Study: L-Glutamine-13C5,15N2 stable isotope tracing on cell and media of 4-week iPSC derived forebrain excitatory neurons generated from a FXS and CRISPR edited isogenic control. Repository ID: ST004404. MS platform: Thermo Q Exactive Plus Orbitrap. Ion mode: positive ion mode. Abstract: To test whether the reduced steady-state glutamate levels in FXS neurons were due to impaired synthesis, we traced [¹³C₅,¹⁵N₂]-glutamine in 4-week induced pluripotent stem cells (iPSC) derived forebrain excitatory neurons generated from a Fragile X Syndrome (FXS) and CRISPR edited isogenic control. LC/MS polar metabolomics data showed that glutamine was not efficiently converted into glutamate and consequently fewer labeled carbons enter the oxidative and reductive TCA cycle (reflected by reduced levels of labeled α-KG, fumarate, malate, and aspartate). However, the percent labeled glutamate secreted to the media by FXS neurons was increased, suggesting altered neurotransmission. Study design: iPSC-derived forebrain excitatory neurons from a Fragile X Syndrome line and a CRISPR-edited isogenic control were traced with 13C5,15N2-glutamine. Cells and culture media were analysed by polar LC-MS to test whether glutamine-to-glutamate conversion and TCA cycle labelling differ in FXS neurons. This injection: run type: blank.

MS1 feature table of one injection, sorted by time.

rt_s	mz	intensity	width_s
7	105.034	2.7e4	12
7	99.075	2.6e4	9
10	135.092	8.3e4	115
10	161.082	2.9e4	10
10	74.072	2.6e4	18
10	129.074	2.4e4	9
12	186.149	2.9e4	25
13	73.077	3.7e5	38
13	134.096	2.6e4	10
13	95.024	2.5e4	6
18	371.101	3.0e4	17
18	93.041	3.0e4	20
19	170.129	3.4e4	15
19	210.149	2.4e4	13
20	132.102	5.3e5	10
20	137.059	3.0e4	17
20	168.123	3.0e4	16
20	195.138	2.6e4	12
22	104.071	5.8e5	22
22	225.196	3.5e4	10
22	184.097	2.7e4	13
23	87.100	2.9e4	38
25	98.072	5.7e5	29
25	296.051	3.5e4	7
25	201.123	3.3e4	20
25	322.910	3.1e4	17
25	244.191	3.0e4	22
25	212.106	2.5e4	15
26	130.150	4.5e4	31
26	151.112	3.2e4	16
26	180.077	3.1e4	31
28	130.166	5.4e4	39
28	286.238	3.7e4	20
28	280.162	3.7e4	29
28	173.137	3.5e4	29
28	200.165	3.2e4	15
28	196.133	3.1e4	12
28	172.112	2.9e4	28
28	394.352	2.6e4	13
29	130.155	1.3e5	25
29	233.078	3.9e4	17
29	196.108	2.6e4	10
29	101.035	2.6e4	12
31	83.061	8.6e5	7
31	104.071	5.2e5	10
31	130.164	1.5e5	26
31	153.077	5.2e4	108
31	130.168	4.0e4	13
31	306.072	3.7e4	15
31	208.133	3.3e4	23
31	236.073	2.9e4	17
31	135.055	2.6e4	15
31	210.149	2.5e4	10
32	846.291	4.2e4	7
32	95.024	3.8e4	93
32	129.074	2.8e4	9
35	239.106	8.7e5	6
35	154.087	5.2e5	6
35	261.088	1.7e5	7
35	175.119	1.4e5	6
35	168.946	1.1e5	10
35	234.918	1.0e5	9
35	94.046	7.8e4	6
35	274.910	5.8e4	12
35	133.064	4.7e4	86
35	108.056	4.4e4	98
35	74.072	4.3e4	19
35	207.124	3.4e4	22
35	81.070	2.8e4	16
37	161.082	3.6e4	15
38	105.045	1.2e5	17
38	138.128	3.8e4	38
38	211.144	2.7e4	20
38	297.242	2.6e4	10
38	199.152	2.6e4	10
39	112.112	1.3e5	122
39	135.067	4.5e4	16
39	192.102	4.1e4	36
39	113.091	3.7e4	105
39	160.901	3.6e4	34
39	146.060	3.4e4	19
39	144.113	3.2e4	32
41	127.087	7.9e5	61
41	102.067	4.7e4	108
41	223.075	4.2e4	15
41	124.112	3.6e4	15
41	155.093	3.2e4	34
41	119.061	3.2e4	38
41	203.184	2.4e4	29
42	83.061	9.2e5	100
42	90.092	8.1e5	55
42	98.072	7.8e5	19
42	107.061	6.0e5	125
42	213.233	7.4e4	39
42	143.118	7.1e4	128
42	178.098	5.3e4	70
42	159.100	3.5e4	76
42	551.632	3.1e4	50
42	96.064	3.0e4	20
42	194.092	2.7e4	26
